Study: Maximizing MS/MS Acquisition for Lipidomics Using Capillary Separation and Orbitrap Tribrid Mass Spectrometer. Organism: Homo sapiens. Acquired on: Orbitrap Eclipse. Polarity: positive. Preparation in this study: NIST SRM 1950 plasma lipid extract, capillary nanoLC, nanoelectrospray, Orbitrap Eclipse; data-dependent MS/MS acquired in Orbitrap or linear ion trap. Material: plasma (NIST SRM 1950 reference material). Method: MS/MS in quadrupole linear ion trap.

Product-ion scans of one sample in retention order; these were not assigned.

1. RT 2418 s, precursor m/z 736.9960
ProductMz | int
658.9221 | 999
510.9361 | 897
552.9120 | 832
619.8660 | 825
384.7880 | 430
426.9361 | 427
468.8810 | 423
616.7810 | 395
441.9060 | 321
400.8760 | 280
229.0420 | 272
356.7820 | 260
184.0480 | 243
442.4380 | 240
470.9590 | 212
383.7281 | 212
606.3180 | 202
622.4050 | 202
538.0370 | 199
526.0471 | 193
453.9720 | 175
452.6701 | 169

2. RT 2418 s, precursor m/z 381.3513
ProductMz | int
68.9630 | 999
83.0920 | 827
109.0620 | 729
81.0140 | 667
97.1080 | 632
135.1100 | 493
57.0021 | 482
123.1550 | 434
265.1941 | 419
121.0360 | 379
55.0121 | 373
111.1210 | 345
149.0910 | 312
247.1790 | 310
67.0020 | 295
85.1010 | 244
71.0890 | 241
354.1310 | 196
102.1031 | 189
92.9411 | 184
107.0311 | 182
285.2071 | 179

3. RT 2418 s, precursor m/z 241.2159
ProductMz | int
56.9240 | 999
83.0730 | 800
54.9610 | 709
69.0920 | 655
223.0500 | 633
185.2260 | 511
97.0820 | 462
199.1060 | 448
121.1340 | 406
94.9910 | 392
81.0260 | 367
105.0851 | 362
109.0930 | 331
71.0470 | 311
180.9761 | 262
139.0250 | 261
111.0700 | 260
112.9291 | 239
158.9831 | 237
107.0321 | 227
100.0821 | 213
157.1660 | 208

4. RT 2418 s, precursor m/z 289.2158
ProductMz | int
98.9860 | 999
271.2440 | 723
120.9500 | 605
94.9760 | 518
56.9120 | 373
149.1480 | 349
135.1550 | 345
229.1411 | 328
163.0420 | 318
80.9420 | 303
109.1470 | 276
137.1420 | 265
243.0651 | 260
189.1601 | 254
215.0480 | 252
147.0620 | 251
201.1451 | 250
191.1021 | 246
54.9220 | 244
85.0380 | 233
253.0091 | 229
143.1520 | 215

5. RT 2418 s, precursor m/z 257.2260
ProductMz | int
56.9580 | 999
183.1281 | 566
95.1241 | 402
201.1481 | 398
173.1720 | 344
121.0660 | 327
145.1181 | 310
71.0660 | 307
211.0901 | 306
142.0631 | 269
136.0190 | 255
146.9960 | 235
109.0880 | 224
83.0431 | 222
161.1111 | 203
159.0650 | 201
175.1900 | 188
133.1280 | 184
123.0820 | 184
107.9990 | 183
89.0290 | 168
66.9980 | 143

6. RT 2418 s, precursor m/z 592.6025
ProductMz | int
426.7690 | 999
97.1101 | 816
468.7381 | 802
384.8410 | 741
483.9660 | 485
469.0760 | 474
510.7010 | 450
382.9041 | 395
511.1771 | 310
71.0210 | 307
399.2210 | 270
514.8460 | 256
123.0610 | 255
111.0460 | 244
399.8600 | 241
550.8530 | 241
473.1571 | 234
374.3870 | 206
135.1620 | 198
397.2600 | 197
384.4420 | 187
68.8780 | 186

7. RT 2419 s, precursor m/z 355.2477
ProductMz | int
284.9490 | 999
72.9570 | 703
91.0680 | 691
56.9561 | 335
249.2110 | 297
267.2180 | 201
269.0421 | 156
165.0630 | 126
147.1060 | 97
221.0360 | 95
277.2210 | 94
149.0981 | 82
231.1210 | 69
193.0330 | 63
94.9720 | 60
111.0940 | 54
123.0090 | 53
109.1190 | 53
175.0720 | 51
81.0520 | 49
151.0700 | 47
71.0300 | 45

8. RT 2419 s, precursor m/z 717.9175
ProductMz | int
183.9541 | 999
428.8730 | 938
513.0140 | 897
386.6780 | 792
401.6591 | 709
495.8170 | 596
470.8090 | 572
402.7171 | 565
517.1611 | 536
565.9811 | 524
607.8270 | 505
384.7500 | 471
593.9110 | 470
580.9211 | 468
468.8740 | 466
485.8170 | 466
509.7620 | 434
516.7921 | 394
544.8390 | 385
524.0541 | 367
510.7801 | 357
471.1670 | 350

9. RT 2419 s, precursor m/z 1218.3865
ProductMz | int
225.0570 | 999
239.0890 | 915
299.0461 | 623
221.1871 | 601
148.8841 | 372
222.1670 | 283
240.1160 | 268
167.1310 | 230
369.2480 | 179
227.0991 | 161
282.9400 | 143
223.1811 | 135
241.2120 | 126
294.9451 | 122
168.9400 | 118
228.1331 | 113
296.0510 | 113
220.7970 | 111
415.1181 | 95
226.0990 | 93
500.0480 | 90
301.0561 | 87

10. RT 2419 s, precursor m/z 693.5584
ProductMz | int
325.0770 | 999
551.9890 | 440
524.7770 | 271
633.9601 | 264
427.0170 | 248
509.9971 | 234
467.7910 | 228
426.4970 | 218
425.7771 | 209
482.8240 | 202
369.4250 | 139
355.9110 | 131
418.4821 | 114
398.7860 | 114
413.7200 | 105
567.4211 | 103
384.9230 | 102
384.1010 | 99
468.8411 | 98
225.1391 | 98
399.4341 | 98
484.0280 | 95

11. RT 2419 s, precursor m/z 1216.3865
ProductMz | int
225.1140 | 999
239.0280 | 817
221.0840 | 495
299.0310 | 482
149.0390 | 243
166.8651 | 181
355.0300 | 169
313.1981 | 135
281.0540 | 128
369.0340 | 127
295.0951 | 124
1064.2640 | 84
227.0951 | 67
284.9980 | 62
608.5330 | 62
358.8971 | 57
319.6730 | 55
282.9751 | 53
984.8231 | 46
702.8961 | 44
380.8370 | 42
155.0280 | 36

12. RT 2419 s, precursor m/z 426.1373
ProductMz | int
355.7740 | 999
228.9621 | 341
270.9160 | 308
369.8580 | 115
383.9680 | 106
101.0580 | 76
349.1050 | 62
184.0530 | 61
391.2901 | 56
356.8021 | 53
357.9571 | 53
409.1310 | 52
354.6710 | 42
59.0180 | 41
81.0660 | 34
354.3051 | 33

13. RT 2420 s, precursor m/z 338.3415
ProductMz | int
210.0601 | 999
56.9560 | 925
213.0590 | 889
249.1800 | 660
100.0790 | 657
111.0281 | 499
182.1440 | 456
71.0861 | 403
209.1940 | 384
83.0750 | 375
165.0060 | 342
227.1021 | 321
284.2561 | 309
102.1201 | 297
149.0091 | 285
107.1330 | 280
283.3091 | 279
123.0371 | 267
221.1880 | 267
147.0470 | 239
277.0920 | 233
110.0241 | 230

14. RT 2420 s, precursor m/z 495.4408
ProductMz | int
439.2071 | 999
95.1190 | 727
71.0091 | 615
383.1591 | 593
109.0330 | 526
56.9551 | 400
85.0721 | 394
80.9730 | 380
183.0961 | 326
83.1150 | 313
211.2630 | 313
123.1131 | 231
97.1071 | 226
69.0601 | 205
327.1780 | 184
239.2980 | 149
137.0451 | 146
111.1111 | 121
66.9980 | 116
193.1961 | 57
54.9390 | 41

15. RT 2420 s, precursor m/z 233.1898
ProductMz | int
57.0051 | 999
177.0810 | 933
215.0530 | 513
177.9570 | 428
58.9781 | 343
163.1040 | 337
104.9310 | 323
173.0700 | 309
107.0511 | 300
135.0881 | 285
95.0590 | 281
92.9471 | 274
83.0321 | 254
217.0690 | 251
186.9991 | 231
191.0130 | 230
205.0331 | 228
158.8891 | 227
55.0370 | 215
145.1480 | 213
68.9870 | 203
171.0190 | 183

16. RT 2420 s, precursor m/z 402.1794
ProductMz | int
226.0070 | 999
296.1050 | 932
225.0550 | 788
98.9491 | 559
240.0550 | 491
239.0940 | 480
222.1030 | 436
221.1910 | 394
299.9771 | 350
149.0610 | 300
314.0720 | 272
295.1140 | 258
99.9960 | 180
166.9650 | 174
171.0321 | 161
91.0301 | 157
227.8470 | 157
299.1930 | 155
226.9621 | 151
73.0350 | 125
168.0480 | 92
150.0750 | 83

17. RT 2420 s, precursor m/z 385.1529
ProductMz | int
227.0060 | 999
223.0641 | 452
358.8640 | 443
240.9821 | 436
300.9620 | 349
225.1390 | 326
239.1430 | 297
224.8100 | 289
149.0130 | 273
226.0871 | 233
90.9640 | 215
73.0790 | 209
167.0081 | 201
299.0641 | 174
297.0140 | 167
240.0520 | 148
168.9941 | 147
220.9350 | 142
228.9281 | 136
221.2370 | 119
150.9620 | 119
167.9790 | 85

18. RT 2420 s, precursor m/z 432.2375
ProductMz | int
119.0370 | 999
135.0240 | 340
68.8911 | 75
133.0650 | 63
99.0300 | 59
147.0090 | 40
128.9280 | 35
332.9570 | 34

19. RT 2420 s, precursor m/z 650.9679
ProductMz | int
550.0150 | 999
523.0750 | 452
507.7730 | 374
465.6571 | 300
522.7510 | 288
480.8750 | 244
357.7621 | 220
381.8800 | 195
423.6960 | 186
353.7771 | 183
81.1110 | 180
466.0651 | 164
264.3130 | 157
508.2791 | 155
414.8210 | 136
486.2280 | 130
441.7990 | 121
512.9670 | 108
437.9051 | 103
184.1591 | 97
356.1610 | 95
440.0161 | 95

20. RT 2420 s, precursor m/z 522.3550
ProductMz | int
184.0791 | 999
95.0780 | 705
104.1320 | 594
109.1431 | 560
81.0201 | 534
71.0041 | 453
83.1100 | 420
123.0860 | 391
97.0741 | 368
56.9551 | 361
69.0371 | 312
85.0630 | 301
67.0240 | 287
121.1311 | 230
183.1651 | 214
211.1770 | 183
134.8851 | 181
237.2160 | 175
137.1100 | 163
238.2990 | 161
110.1480 | 160
96.0531 | 154

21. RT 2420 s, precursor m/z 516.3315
ProductMz | int
119.1230 | 999
355.3710 | 800
87.9840 | 295
327.1810 | 226
85.0401 | 225
456.9961 | 115
135.0230 | 115
80.9971 | 108
481.1380 | 106
281.3340 | 100
100.1140 | 88
412.9300 | 78
56.9380 | 78
498.3060 | 75
123.1411 | 73
95.0661 | 72
312.9120 | 68
90.0220 | 68
120.8970 | 66
404.0461 | 66
404.4010 | 65
269.0160 | 64

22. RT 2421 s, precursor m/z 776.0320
ProductMz | int
510.9650 | 999
542.9330 | 914
514.9160 | 757
468.9290 | 751
716.0470 | 717
426.7950 | 679
605.9550 | 475
441.8300 | 470
483.8500 | 416
578.9510 | 374
356.9160 | 328
591.9760 | 294
384.6580 | 277
552.8511 | 273
399.6530 | 240
316.2750 | 232
526.8491 | 199
509.7961 | 182
579.2940 | 172
385.0320 | 153
525.8030 | 149
537.8311 | 135

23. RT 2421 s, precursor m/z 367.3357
ProductMz | int
197.1051 | 999
147.0820 | 141
161.0750 | 121
58.9590 | 119
109.0920 | 119
57.0010 | 111
159.0731 | 101
121.0780 | 90
148.9700 | 89
83.0810 | 88
95.0770 | 87
135.1151 | 85
145.0390 | 77
69.0310 | 76
175.1891 | 74
349.2411 | 72
173.0311 | 71
81.0030 | 69
257.1641 | 69
123.1211 | 66
201.0940 | 66
71.0270 | 60

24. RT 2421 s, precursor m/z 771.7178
ProductMz | int
184.1111 | 999
526.4871 | 426
771.7220 | 345
497.4730 | 322
498.4600 | 303
525.4551 | 226
524.3461 | 187
506.9030 | 164
510.9451 | 137
711.9731 | 131
184.9341 | 127
496.5220 | 118
422.8150 | 93
553.7130 | 89
380.8280 | 85
495.7610 | 82
81.0280 | 82
554.5800 | 79
497.9260 | 78
647.5231 | 75
495.3260 | 74
465.0380 | 70

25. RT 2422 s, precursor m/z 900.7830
ProductMz | int
578.5491 | 999
577.5270 | 708
579.5511 | 676
576.5230 | 411
603.5350 | 401
80.9590 | 393
601.7051 | 294
109.0521 | 289
602.3311 | 273
269.1051 | 250
83.0940 | 217
118.9951 | 193
314.9920 | 191
606.4310 | 180
338.4010 | 180
91.0560 | 171
578.0540 | 170
133.0390 | 168
627.8080 | 167
626.4581 | 164
95.0631 | 154
598.6520 | 147

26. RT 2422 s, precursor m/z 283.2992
ProductMz | int
142.1781 | 999
88.0930 | 369
54.9271 | 101

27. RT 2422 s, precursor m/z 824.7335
ProductMz | int
184.1120 | 999
74.0260 | 677
552.5480 | 404
551.3831 | 319
550.4010 | 280
524.4351 | 220
551.7280 | 215
523.4520 | 205
553.4761 | 170
549.4241 | 128
765.5510 | 118
522.4610 | 116
579.4700 | 114
524.8250 | 106
525.2791 | 88
606.5411 | 77
641.5831 | 72
123.1490 | 62
86.0370 | 61
578.7290 | 54
109.1201 | 49
94.9741 | 48

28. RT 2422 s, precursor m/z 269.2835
ProductMz | int
99.0461 | 999
54.9201 | 289
56.9550 | 70
69.0000 | 44
83.1031 | 38
71.0150 | 32
97.0860 | 31

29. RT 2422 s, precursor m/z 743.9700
ProductMz | int
538.8751 | 999
620.8930 | 875
511.8420 | 759
454.6931 | 709
496.8870 | 521
412.7500 | 402
469.6950 | 280
428.0400 | 205
525.9611 | 167
578.7191 | 152
399.7560 | 144
483.8051 | 116
470.0810 | 115
701.8640 | 108
400.8310 | 106
183.9980 | 89
495.8330 | 85
554.8170 | 81
384.8150 | 80
426.9050 | 71
512.6771 | 70
619.9830 | 66

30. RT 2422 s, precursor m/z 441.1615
ProductMz | int
99.0260 | 999
352.0900 | 370
356.6960 | 150
381.3790 | 107
159.0440 | 77
385.0530 | 58
81.1010 | 52
109.0510 | 49
95.0711 | 46
398.7590 | 44
180.9960 | 43
354.7961 | 42
265.3000 | 37
399.1220 | 33
83.0900 | 32
97.0910 | 32
357.2650 | 30

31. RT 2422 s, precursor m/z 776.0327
ProductMz | int
512.8650 | 999
544.9420 | 556
516.8290 | 554
717.9280 | 525
580.9310 | 467
428.8480 | 312
470.6590 | 277
470.9880 | 269
443.8160 | 211
527.9490 | 209
608.0991 | 197
485.9141 | 179
593.8831 | 179
528.9210 | 178
386.8320 | 176
427.7070 | 171
512.0701 | 154
554.8181 | 144
402.8840 | 140
543.8010 | 131
401.8170 | 129
515.6580 | 109

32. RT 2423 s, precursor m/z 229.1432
ProductMz | int
100.0311 | 999
69.0121 | 318
150.9850 | 267
107.9870 | 236
54.9090 | 228
88.1060 | 221
114.0340 | 205
56.9900 | 195
94.9741 | 168
115.0550 | 162
83.1130 | 124
172.9901 | 119
109.0200 | 113
159.1461 | 108
101.0070 | 104
81.0281 | 97
187.1660 | 95
66.9581 | 94
97.0030 | 93
105.0690 | 89
89.0160 | 81
111.1040 | 76

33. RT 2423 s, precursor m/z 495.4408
ProductMz | int
184.0291 | 999
104.0601 | 579
95.1090 | 192
109.0171 | 137
478.3950 | 131
71.0541 | 130
440.1690 | 119
85.0631 | 108
56.9451 | 103
384.2580 | 97
83.1080 | 89
81.0250 | 74
95.9950 | 70
183.1410 | 56
212.1420 | 55
86.0540 | 55
123.1131 | 51
211.1490 | 50
110.0471 | 48
68.9210 | 47
97.1060 | 43
67.0470 | 33

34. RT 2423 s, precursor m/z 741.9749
ProductMz | int
536.9100 | 999
618.9580 | 827
494.8860 | 657
410.7200 | 381
509.8010 | 349
425.7380 | 283
452.7950 | 283
618.5560 | 259
439.7450 | 184
482.0460 | 173
496.9160 | 171
510.1840 | 171
545.7520 | 162
576.9841 | 135
700.0541 | 130
398.3380 | 127
453.2030 | 121
184.1900 | 121
382.6781 | 119
466.7010 | 116
523.7110 | 114
619.8680 | 113

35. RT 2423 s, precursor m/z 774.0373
ProductMz | int
507.9660 | 999
184.0710 | 993
225.0521 | 809
423.8840 | 638
712.9941 | 620
381.7341 | 555
221.1210 | 535
511.8491 | 490
603.0350 | 478
239.0681 | 467
298.9631 | 427
539.9640 | 420
149.0091 | 385
353.6500 | 379
438.6711 | 360
575.9330 | 343
480.9250 | 318
222.0890 | 313
369.0831 | 265
166.7980 | 240
370.2340 | 240
512.8871 | 237

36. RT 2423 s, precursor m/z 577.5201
ProductMz | int
83.0741 | 999
81.0410 | 871
97.0311 | 735
109.0850 | 694
69.0871 | 636
121.0780 | 512
239.1540 | 504
66.9510 | 491
123.1360 | 453
266.1740 | 443
85.1060 | 435
111.1260 | 360
265.2841 | 358
135.0950 | 337
96.0440 | 334
240.2360 | 299
82.0181 | 264
84.0920 | 233
149.1130 | 216
110.0700 | 174
137.0870 | 169
247.1061 | 166

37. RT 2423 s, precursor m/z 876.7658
ProductMz | int
102.0930 | 999
184.1091 | 283
73.9180 | 139
85.0720 | 132
573.5751 | 45

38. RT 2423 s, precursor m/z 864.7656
ProductMz | int
88.1050 | 999
577.5150 | 367
183.9471 | 93
605.7141 | 87
804.6371 | 87
95.0810 | 77
584.7440 | 76
732.6000 | 64
647.7660 | 63
607.3770 | 63
549.4880 | 50
526.6290 | 47
112.0241 | 38
113.9400 | 35
467.2380 | 35
562.5290 | 35
603.4321 | 33
358.2440 | 33
542.6431 | 32

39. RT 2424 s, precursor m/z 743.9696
ProductMz | int
539.9180 | 999
621.8370 | 892
184.0051 | 615
512.8060 | 497
497.9740 | 400
413.7391 | 361
428.7380 | 264
455.6660 | 221
579.8860 | 216
470.8670 | 211
400.7650 | 171
538.9920 | 164
603.5231 | 143
385.6620 | 141
427.8950 | 140
703.1510 | 128
621.0411 | 122
511.8350 | 118
527.1021 | 115
456.1410 | 114
497.5760 | 107
512.2610 | 103

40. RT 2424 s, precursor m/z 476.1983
ProductMz | int
142.0450 | 999
371.9641 | 308
299.9420 | 256
241.1851 | 181
88.0501 | 172
302.0050 | 172
223.1841 | 168
298.1860 | 163
301.0370 | 149
371.1900 | 140
226.0741 | 131
225.1421 | 121
227.0910 | 118
224.0021 | 117
221.1691 | 116
297.0950 | 114
228.0330 | 113
240.0240 | 108
149.0200 | 105
202.1310 | 102
222.0430 | 98
150.0130 | 87

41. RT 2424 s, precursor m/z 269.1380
ProductMz | int
99.0291 | 999
100.0540 | 483
54.9330 | 295
71.0421 | 220
158.0641 | 203
210.0810 | 134
228.1140 | 129
87.9690 | 106
97.0230 | 84
143.1301 | 70
68.9400 | 68
81.1110 | 67
196.0231 | 66
167.9890 | 65
84.9530 | 63
105.0680 | 55
55.9320 | 54
198.8621 | 54
199.8751 | 53
150.9961 | 51
192.0021 | 50
242.1270 | 41

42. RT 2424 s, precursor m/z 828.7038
ProductMz | int
645.5790 | 999
184.0260 | 852
769.5060 | 300
185.1700 | 163
573.5480 | 163
147.0320 | 157
545.5800 | 95
623.4700 | 91
523.3090 | 80
548.5230 | 79
86.0840 | 68
646.2450 | 63
605.6010 | 61
409.0750 | 60
572.3330 | 56
645.2371 | 54
449.7980 | 52
599.4240 | 52
129.1060 | 51
184.8440 | 49
540.6700 | 48
422.2410 | 47

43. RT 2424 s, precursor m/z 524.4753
ProductMz | int
524.4730 | 999
184.0420 | 302
71.0861 | 117
95.0411 | 96
109.1070 | 91
56.9711 | 90
81.0141 | 75
82.9840 | 56
506.3451 | 51
240.2310 | 50
123.1531 | 49
97.0950 | 49
212.2590 | 44
111.1100 | 36
96.0961 | 32
211.1970 | 28
66.9610 | 28
68.9530 | 28
86.1101 | 26
72.0710 | 24
137.0640 | 21
84.0480 | 17

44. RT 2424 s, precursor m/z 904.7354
ProductMz | int
85.1070 | 999
184.0641 | 984
605.6100 | 390
74.0830 | 281
627.4870 | 266
648.5601 | 251
305.8161 | 183
95.0300 | 174
104.0361 | 165
579.4050 | 137
306.1680 | 132
86.0300 | 130
599.5350 | 115
74.9851 | 110
600.4870 | 108
623.9860 | 91
162.9090 | 86
101.1300 | 83
92.9361 | 83
651.4740 | 80
94.0810 | 76
477.0911 | 74

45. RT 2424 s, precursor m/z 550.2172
ProductMz | int
384.7000 | 999
426.7210 | 639
468.8260 | 362
510.9520 | 120
240.0350 | 98
223.0820 | 89
225.0091 | 88
238.9960 | 87
222.1431 | 80
240.9321 | 78
383.7070 | 54
226.0170 | 50
227.1530 | 49
242.0421 | 47
220.9850 | 41
371.9501 | 40
300.0391 | 40
297.0471 | 40
371.1590 | 35
357.2560 | 35
295.0380 | 33
298.1780 | 30

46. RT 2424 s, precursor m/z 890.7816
ProductMz | int
88.1000 | 999
603.6480 | 467
83.0350 | 121
575.5400 | 102
622.5461 | 85
577.9130 | 81
577.4980 | 68
80.9841 | 62
746.5381 | 58
264.2970 | 49
184.2250 | 47
183.8710 | 47
610.5330 | 41
805.2631 | 40
591.6690 | 40
617.4490 | 37
588.4651 | 36
305.8450 | 35
523.3140 | 34
804.7200 | 33
313.2910 | 33
113.9390 | 32

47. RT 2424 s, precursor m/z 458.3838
ProductMz | int
127.0831 | 999
308.2000 | 664
203.0560 | 348
88.0471 | 193
199.1890 | 186
153.0140 | 152
139.1540 | 144
180.9390 | 137
385.2940 | 137
165.2080 | 123
121.0690 | 94
356.8050 | 83
88.9810 | 81
188.9400 | 80
70.9570 | 79
311.3611 | 69
123.1510 | 67
201.8650 | 65
326.3630 | 64
258.2161 | 60
315.2650 | 59
134.9671 | 58

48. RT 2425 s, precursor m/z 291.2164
ProductMz | int
121.0240 | 999
197.0490 | 563
56.9180 | 484
273.1400 | 316
95.0480 | 309
105.1110 | 307
136.9871 | 285
231.1621 | 263
149.0720 | 237
132.9820 | 230
189.0571 | 180
255.1390 | 170
123.0270 | 161
89.0020 | 144
85.0550 | 141
109.0650 | 125
175.0680 | 120
147.0440 | 115
160.8600 | 115
83.0500 | 113
220.0661 | 112
178.8771 | 110

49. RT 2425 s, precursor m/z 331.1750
ProductMz | int
99.0020 | 999
56.9710 | 180
95.0961 | 151
71.0180 | 144
107.9680 | 140
149.1280 | 116
91.0451 | 113
229.1080 | 100
123.1050 | 94
54.9630 | 90
242.0521 | 88
163.1601 | 85
289.0381 | 75
270.9740 | 69
176.9761 | 68
135.1321 | 60
82.9211 | 59
195.0960 | 59
271.3170 | 58
257.1691 | 58
68.8790 | 57
109.0380 | 55

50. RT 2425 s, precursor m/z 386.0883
ProductMz | int
226.1540 | 999
357.9330 | 720
225.0090 | 695
240.0870 | 415
239.0710 | 311
72.9741 | 263
222.1370 | 247
300.0700 | 243
221.1380 | 240
149.0750 | 227
91.0790 | 197
299.0370 | 182
295.9471 | 169
74.0280 | 165
166.9791 | 110
150.0470 | 96
168.0850 | 85
228.2020 | 81
294.9911 | 78
227.7730 | 63
98.9531 | 60
357.1730 | 59

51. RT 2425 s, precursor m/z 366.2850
ProductMz | int
101.0950 | 999
56.9300 | 909
102.1211 | 587
349.3380 | 529
114.9900 | 464
88.0480 | 463
59.0770 | 453
83.0361 | 367
97.1190 | 354
149.1261 | 338
94.9760 | 314
135.0140 | 281
111.1111 | 278
109.0451 | 274
348.3321 | 271
306.1140 | 256
293.2050 | 244
262.0150 | 231
125.1361 | 228
68.9530 | 220
157.0981 | 213
122.9210 | 194

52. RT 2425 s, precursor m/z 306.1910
ProductMz | int
99.0520 | 999
264.0811 | 215
54.9040 | 205
56.9790 | 153
72.9810 | 150
227.9540 | 108
112.9290 | 101
89.0160 | 89
246.1420 | 79
111.9231 | 77
214.7780 | 65
260.1530 | 64
247.2581 | 64
269.9400 | 63
141.0921 | 62
204.8730 | 59
219.9911 | 59
73.9250 | 56
228.2621 | 53
178.0710 | 52
161.8280 | 46
147.1570 | 45

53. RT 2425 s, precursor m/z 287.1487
ProductMz | int
98.9590 | 999
111.1021 | 611
68.9860 | 579
269.1960 | 393
56.9100 | 375
125.0390 | 276
107.1281 | 201
173.1350 | 192
63.0341 | 186
227.0991 | 183
187.0221 | 178
80.9861 | 175
161.1020 | 173
133.1210 | 172
177.1550 | 170
109.0491 | 165
54.9500 | 164
170.9130 | 161
189.1771 | 153
161.9360 | 149
147.0780 | 141
149.1040 | 135

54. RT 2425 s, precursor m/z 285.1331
ProductMz | int
268.9410 | 999
56.9540 | 758
99.0100 | 506
54.9680 | 355
267.1800 | 352
68.9731 | 336
97.0340 | 318
84.9921 | 313
144.1120 | 289
160.9610 | 285
62.9640 | 272
257.1950 | 235
143.0401 | 228
225.0890 | 226
83.0460 | 221
84.0050 | 220
142.0820 | 207
89.0240 | 198
66.9861 | 176
271.0160 | 173
95.1230 | 165
125.0240 | 164

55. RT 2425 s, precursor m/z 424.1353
ProductMz | int
98.9500 | 999
353.8180 | 521
88.9980 | 260
239.0351 | 157
367.9850 | 112
406.0970 | 107
354.2590 | 100
133.1421 | 94
364.1171 | 93
382.3450 | 90
296.1060 | 73
140.1270 | 71
357.9260 | 69
102.0750 | 67
381.8170 | 67
352.1100 | 66
162.0490 | 52
254.1650 | 51
317.3701 | 51
301.1471 | 48
173.2140 | 48
353.2440 | 43

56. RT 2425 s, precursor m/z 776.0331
ProductMz | int
522.5861 | 999
594.8900 | 310
513.8670 | 297
512.9160 | 243
470.7631 | 238
545.9010 | 235
719.1141 | 228
581.9581 | 227
429.4810 | 223
440.8040 | 179
567.0441 | 175
256.2350 | 150
356.8521 | 135
609.0660 | 134
539.9060 | 131
487.0880 | 130
607.8590 | 126
529.8070 | 123
518.0110 | 116
554.9570 | 113
598.9941 | 111
284.2430 | 108

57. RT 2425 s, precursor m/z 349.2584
ProductMz | int
147.0040 | 999
56.9181 | 422
148.9860 | 349
331.1960 | 210
289.2120 | 199
228.8330 | 180
229.2060 | 179
94.9951 | 157
213.1950 | 146
271.1310 | 136
270.7660 | 133
120.9361 | 122
83.1000 | 121
97.0750 | 120
139.1681 | 119
85.0190 | 115
58.9961 | 107
133.1250 | 105
307.2900 | 99
125.0751 | 97
123.1340 | 92
135.0741 | 90

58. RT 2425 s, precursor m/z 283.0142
ProductMz | int
142.1010 | 999
88.1070 | 383
54.9811 | 100

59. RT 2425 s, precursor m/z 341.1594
ProductMz | int
72.9970 | 999
91.0521 | 888
99.0350 | 454
92.0431 | 346
56.9490 | 256
73.8920 | 223
85.0720 | 169
325.9911 | 156
97.1230 | 142
82.9890 | 138
71.0540 | 136
99.9440 | 119
88.9331 | 106
326.3120 | 102
242.9401 | 94
95.0910 | 83
74.9511 | 83
279.1471 | 78
261.1901 | 74
57.9390 | 73
244.2291 | 65
166.1750 | 63

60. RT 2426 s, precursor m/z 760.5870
ProductMz | int
184.0840 | 999
185.0891 | 226
186.0690 | 112
86.0530 | 37

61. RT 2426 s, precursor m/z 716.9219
ProductMz | int
511.9040 | 999
469.8930 | 778
427.7930 | 700
579.9750 | 559
606.9921 | 515
543.8710 | 396
385.7770 | 349
515.8070 | 311
592.7520 | 308
565.9290 | 280
510.8250 | 249
426.8680 | 247
384.6930 | 241
468.8021 | 239
484.9080 | 229
358.0260 | 226
400.9361 | 181
399.9100 | 146
398.9360 | 146
565.1091 | 141
657.0010 | 139
356.8091 | 137

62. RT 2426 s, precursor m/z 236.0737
ProductMz | int
219.0220 | 999
140.9600 | 551
95.0070 | 469
56.9290 | 415
180.0891 | 331
179.1510 | 152
57.9270 | 133
104.0510 | 105
76.9470 | 89
105.0900 | 85
102.0400 | 73
58.9450 | 63
135.1410 | 50
133.1400 | 50
218.2130 | 49
170.9680 | 36

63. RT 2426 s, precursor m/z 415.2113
ProductMz | int
119.1200 | 999
120.0561 | 627
345.8720 | 145
73.9240 | 79
345.0080 | 69
91.0461 | 68
72.9861 | 56
346.2780 | 53
84.9600 | 46
216.0261 | 41
92.0380 | 40
111.0311 | 39
132.9690 | 37
123.0690 | 36
129.1560 | 34
135.0910 | 30
